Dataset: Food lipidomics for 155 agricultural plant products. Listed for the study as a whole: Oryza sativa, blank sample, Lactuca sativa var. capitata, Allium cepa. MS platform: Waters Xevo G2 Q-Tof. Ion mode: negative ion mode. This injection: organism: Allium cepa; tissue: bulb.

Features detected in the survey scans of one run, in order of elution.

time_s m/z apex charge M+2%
210 762.534 2.9e3 1 27
210 178.842 1.9e3 - -
210 779.526 1.8e3 1 -
210 716.533 2.0e3 1 -
210 876.514 1.2e3 1 -
210 814.498 1.0e3 1 45
210 752.507 1.8e3 1 -
210 739.515 1.2e3 - -
210 669.446 8.8e2 - -
210 753.503 8.1e2 - -
211 981.578 1.3e3 1 39
211 109.040 1.3e3 - -
211 197.807 8.0e2 - -
211 195.809 7.4e2 - -
212 831.502 3.7e3 1 22
212 841.513 1.9e3 1 26
212 929.466 6.6e2 - -
213 832.503 1.7e3 - -
213 857.526 1.8e3 - -
214 819.505 1.8e3 - -
214 669.457 8.8e2 - -
214 938.604 7.1e2 - -
214 197.810 6.6e2 - -
214 158.974 1.3e3 - -
214 180.840 1.1e3 - -
215 221.842 9.4e2 - -
215 195.811 6.6e2 - -
216 788.550 7.1e2 - -
216 858.515 1.2e3 1 -
216 761.521 9.3e2 1 -
217 734.496 1.7e3 1 -
217 698.521 1.2e3 1 -
217 219.845 1.1e3 - -
217 669.455 7.5e2 - -
217 878.534 6.8e2 - -
217 744.525 2.3e3 1 -
217 754.521 1.2e3 1 -
217 109.039 8.2e2 - -
217 764.553 1.8e3 - -
217 669.445 7.9e2 - -
217 743.481 7.6e2 - -
217 719.548 7.0e2 1 -
218 781.545 8.3e2 - -
218 714.505 2.1e3 1 -
218 845.521 1.9e3 1 21
219 178.844 2.0e3 - -
219 776.553 1.6e4 1 12
219 730.548 1.5e4 1 -
219 890.533 6.4e3 1 26
219 793.543 6.2e3 - -
219 766.523 5.9e3 1 29
219 828.516 3.0e3 1 -
219 910.388 1.3e3 - -
219 1473.063 8.1e2 - -
221 1472.087 7.2e2 - -
222 740.525 4.4e3 1 15
222 1565.070 1.9e3 1 -
222 702.513 6.7e2 - -
222 833.520 5.1e4 1 16
222 931.485 2.6e3 1 -
222 983.590 1.5e3 1 36
223 1563.061 8.5e2 1 -
224 774.538 2.4e3 - -
224 764.513 2.1e3 - -
224 728.531 2.1e3 - -
224 844.532 1.4e3 1 -
224 826.505 1.3e3 - -
224 746.542 1.0e3 1 -
224 889.509 9.7e2 - -
224 888.508 7.1e2 - -
224 842.539 6.8e2 - -
225 775.531 6.1e3 1 -
225 819.519 1.5e3 - -
225 790.565 1.4e3 - -
225 859.528 1.4e3 1 -
225 1549.069 7.8e2 - -
227 758.542 2.4e4 1 12
227 712.538 1.3e4 1 -
227 872.518 6.4e3 1 -
227 748.514 6.3e3 1 43
227 778.568 5.9e3 1 -
227 732.562 4.3e3 1 -
227 810.509 2.7e3 - -
227 768.533 1.6e3 - -
227 797.561 1.5e3 - -
227 176.844 1.4e3 - -
227 1462.047 8.1e2 - -
227 798.553 7.4e2 - -
228 1459.042 1.8e3 1 -
228 824.542 1.5e3 - -
228 830.541 9.6e2 - -
228 831.523 8.2e2 - -
228 109.038 7.9e2 - -
229 745.502 1.6e4 - -
229 843.474 1.0e3 - -
230 180.839 8.8e2 - -
231 709.482 2.9e3 1 11
231 847.538 2.6e3 1 -
231 716.524 5.3e3 1 8
231 959.601 9.8e2 1 -
231 809.525 7.1e2 - -
231 766.524 2.2e3 1 -
231 686.472 8.1e2 - -
231 771.518 7.7e2 - -
232 776.551 3.6e3 - -
232 730.548 3.5e3 - -
232 819.533 2.3e3 1 -
232 743.543 1.9e3 1 -
232 828.523 1.6e3 - -
232 890.533 1.5e3 1 39
232 793.538 1.5e3 1 -
232 748.553 1.0e3 - -
232 777.551 3.7e3 1 -
233 760.557 8.6e3 1 -
233 985.610 6.8e3 1 25
233 714.551 3.8e3 1 -
233 750.532 3.0e3 1 46
233 874.533 2.5e3 1 19
233 812.519 2.0e3 1 -
233 975.579 7.4e2 - -
234 742.540 4.5e3 - -
234 1552.098 1.3e3 1 -
235 835.534 2.9e4 1 15
235 158.975 9.9e2 - -
236 933.504 1.7e3 - -
236 109.038 9.8e2 - -
236 935.476 9.7e2 - -
236 721.500 1.5e3 - -
238 821.546 3.1e3 1 14
238 383.353 2.3e3 - -
238 759.512 7.5e2 - -
239 712.496 1.6e3 1 -
239 861.548 1.4e3 1 -
239 800.544 1.1e3 1 -
239 826.557 1.5e4 1 14
240 738.506 3.1e4 1 11
240 685.478 2.7e3 - -
241 747.517 7.2e3 1 -
241 700.496 1.1e3 1 -
242 752.545 1.2e3 - -
242 716.561 8.8e2 - -
244 961.608 1.1e4 1 -
244 762.571 3.0e3 - -
244 951.576 2.1e3 1 52
244 816.539 8.0e2 - -
244 842.545 6.7e2 - -
245 1075.594 9.2e2 - -
245 1013.560 9.2e2 - -
245 843.538 6.9e2 1 -
246 711.492 2.7e3 - -
246 726.510 2.0e3 - -
246 669.447 8.0e2 - -
246 1004.621 1.1e3 - -
246 776.547 7.7e2 - -
247 1102.602 1.2e3 - -
247 987.623 1.0e4 1 22
247 977.597 2.1e3 1 59
247 941.615 1.2e3 1 -
247 1005.609 8.5e2 1 -
248 1039.589 1.3e3 1 -
248 894.557 7.1e2 - -
249 792.526 6.9e2 - -
249 854.519 6.8e2 - -
251 802.559 1.7e4 1 13
251 1430.014 3.3e3 1 37
251 823.554 3.0e3 - -
251 813.521 1.3e3 - -
252 714.507 4.9e4 1 12
252 1472.071 1.6e3 1 -
252 1494.047 6.6e2 - -
254 1498.090 1.1e3 - -
254 770.568 7.7e2 - -
255 740.525 2.4e4 1 15
255 828.576 2.1e4 1 14
255 687.497 1.9e3 - -
258 1524.089 1.0e3 1 -
258 1002.649 6.7e2 - -
259 963.625 1.0e4 1 20
259 953.598 3.3e3 - -
259 176.843 2.0e3 - -
259 980.619 1.8e3 - -
259 955.597 1.6e3 - -
259 917.627 1.4e3 - -
260 178.842 2.5e3 - -
260 818.558 1.2e3 1 50
260 180.840 1.1e3 - -
260 845.560 1.4e3 1 -
260 818.542 1.2e3 - -
260 713.511 8.0e2 - -
261 792.554 7.4e2 - -
263 989.641 5.5e3 1 30
263 979.615 1.8e3 - -
263 1041.598 7.6e2 - -
263 816.570 1.4e3 - -
264 728.523 1.6e3 - -
264 411.385 7.8e2 - -
265 176.845 9.3e2 - -
267 716.523 3.3e4 1 11
268 804.576 2.2e4 1 14
268 1434.057 1.7e3 1 -
268 1476.097 1.5e3 1 43
269 794.540 1.0e3 - -
272 178.844 1.3e3 - -
273 742.537 5.2e3 1 -
273 830.591 1.1e4 1 18
273 821.570 9.8e2 - -
274 820.561 7.3e2 - -
274 847.580 6.4e2 1 -
275 882.554 7.1e2 - -
278 768.555 2.2e3 1 -
280 582.530 1.2e3 - -
280 832.604 1.2e3 - -
280 802.565 1.1e3 1 -
280 136.045 8.2e2 - -
280 820.566 1.2e3 - -
280 822.571 7.5e2 - -
280 730.544 7.1e2 - -
280 367.358 1.6e3 1 -
281 598.516 9.8e2 1 11
283 669.454 9.7e2 - -
284 818.589 7.2e2 1 -
286 819.588 6.7e2 - -
286 176.844 1.3e3 - -
286 669.447 9.2e2 - -
287 671.474 7.2e2 - -
287 860.650 1.2e3 - -
288 850.631 1.2e3 - -
291 669.458 9.3e2 - -
291 670.458 8.4e2 - -
292 744.564 6.9e2 - -
292 669.454 1.1e3 - -
292 195.810 6.9e2 - -
292 805.573 6.8e2 - -
293 744.556 8.3e2 1 -
294 1212.784 8.3e2 1 15
295 100.933 1.7e3 - -
296 219.842 6.7e2 - -
296 770.578 1.4e3 - -
296 828.582 6.5e2 - -
297 197.810 6.4e2 - -
297 832.607 9.7e2 - -
298 180.840 1.1e3 - -
298 842.637 7.1e2 - -
298 176.843 1.5e3 - -
299 828.569 8.2e2 - -
303 760.622 1.3e3 1 -
303 195.811 7.8e2 - -
304 109.040 1.2e3 - -
304 669.448 9.5e2 - -
305 671.463 8.2e2 - -
305 796.565 6.8e2 - -
305 693.447 7.6e2 - -
306 197.808 1.0e3 - -
307 626.549 9.3e2 1 -
307 199.805 7.0e2 - -
307 599.524 1.0e3 - -
308 609.558 2.8e3 1 9
308 669.450 1.0e3 - -
309 180.840 9.7e2 - -
309 691.435 6.5e2 - -
310 158.976 1.4e3 1 -
311 176.843 1.8e3 - -
311 842.592 2.7e3 - -
313 261.878 6.4e2 - -
313 843.596 1.6e3 - -
313 671.470 7.1e2 - -
314 888.668 1.3e3 - -
314 322.720 1.0e3 - -
314 195.814 6.8e2 - -
314 669.450 1.0e3 1 -
315 878.653 1.9e3 - -
315 219.846 6.7e2 - -
315 1003.656 8.5e2 - -
315 195.810 6.9e2 - -
315 219.844 6.7e2 - -
315 843.683 6.5e2 - -
316 888.679 3.4e3 - -
316 221.842 6.5e2 - -
316 879.651 1.3e3 1 43
316 940.637 1.0e3 1 -
317 905.670 1.4e3 - -
317 219.953 6.7e2 - -
318 1002.653 1.1e3 - -
318 109.039 6.9e2 - -
319 219.846 7.4e2 - -
320 671.466 7.2e2 - -
322 100.934 2.2e3 - -
323 197.807 8.8e2 - -
323 176.844 1.9e3 - -
323 828.647 1.7e3 1 -
324 682.603 7.7e2 - -
325 870.669 1.4e3 1 -
325 844.604 8.6e2 - -
325 887.655 6.6e2 - -
325 199.804 7.3e2 - -
325 922.646 6.5e2 - -
326 180.839 1.4e3 - -
326 195.810 1.0e3 - -
327 856.606 9.9e2 - -
329 1000.737 2.7e3 1 -
329 843.592 7.9e2 - -
329 845.605 8.2e2 1 -
330 844.596 1.3e3 - -
331 178.842 2.4e3 - -
332 109.040 1.0e3 - -
332 856.605 9.4e2 - -
333 798.600 4.1e3 - -
333 671.465 8.5e2 - -
333 843.592 6.4e2 - -
334 799.606 2.3e3 - -
334 844.600 8.4e2 - -
334 176.844 1.8e3 - -
334 843.604 8.5e2 - -
335 871.632 8.9e2 - -
335 1047.717 8.6e2 - -
335 701.595 7.2e2 - -
335 197.810 8.2e2 - -
336 684.614 1.7e3 1 12
336 701.608 1.1e3 1 -
336 799.599 1.1e3 - -
336 674.587 8.8e2 1 47
336 637.586 6.8e2 - -
337 219.845 7.3e2 - -
337 857.619 6.5e2 - -
338 195.811 8.4e2 - -
338 856.616 1.2e3 - -
338 671.462 1.0e3 - -
338 855.632 6.8e2 - -
339 670.449 6.7e2 - -
339 872.641 7.4e2 - -
340 726.628 6.4e2 1 -
340 871.625 1.7e3 - -
340 976.738 2.7e3 - -
340 842.593 1.2e3 - -
342 977.744 1.9e3 - -
342 844.612 8.6e2 - -
343 324.701 7.1e2 - -
343 158.975 1.6e3 - -
344 916.711 1.2e3 1 -
345 195.811 7.1e2 - -
345 1002.751 8.7e3 1 23
346 1073.738 8.7e2 - -
346 916.701 1.1e3 - -
346 1100.715 7.8e2 - -
346 197.808 7.0e2 - -
347 964.732 8.7e2 - -
347 869.642 7.1e2 - -
348 869.652 9.1e2 - -
348 1005.751 6.5e2 - -
348 813.630 8.9e2 - -
348 812.612 1.3e3 - -
349 870.623 3.1e3 - -
349 144.881 6.4e2 - -
350 856.680 8.1e2 - -
350 802.617 7.6e2 - -
350 670.459 6.6e2 - -
351 195.812 8.8e2 - -
351 843.601 6.6e2 - -
351 669.450 1.3e3 - -
351 800.615 1.8e3 1 -
351 858.632 6.9e2 - -
352 842.606 7.2e2 - -
353 842.593 1.0e3 - -
353 691.433 6.9e2 - -
353 180.837 9.8e2 - -
353 197.810 7.3e2 - -
353 180.840 1.0e3 - -
353 718.621 7.8e2 - -
354 109.041 9.8e2 - -
354 527.447 8.8e2 - -
354 158.975 1.5e3 - -
354 727.617 1.1e3 - -
354 872.629 7.9e2 - -
354 700.602 1.4e3 - -
354 702.600 1.0e3 - -
354 874.654 7.9e2 - -
355 824.603 1.4e3 1 -
355 710.630 3.8e3 1 -
356 671.464 8.3e2 - -
356 873.636 2.1e3 1 44
357 883.665 7.4e3 1 25
357 601.483 1.3e3 1 -
358 978.749 6.3e3 1 27
359 845.651 9.8e2 - -
361 827.632 3.4e3 1 -
361 1103.730 6.9e2 - -
362 1004.767 1.2e4 1 22
363 1102.727 6.6e2 1 -
364 1075.751 6.4e2 - -
364 826.629 5.9e3 - -
364 559.474 1.3e3 - -
365 666.637 8.6e2 - -
366 702.614 3.3e3 - -
366 669.446 8.2e2 - -
366 712.644 7.1e3 1 14
366 729.637 2.9e3 1 18
366 704.618 1.6e3 1 -
366 871.635 1.2e3 - -
366 872.650 8.4e2 - -
366 704.609 1.4e3 1 -
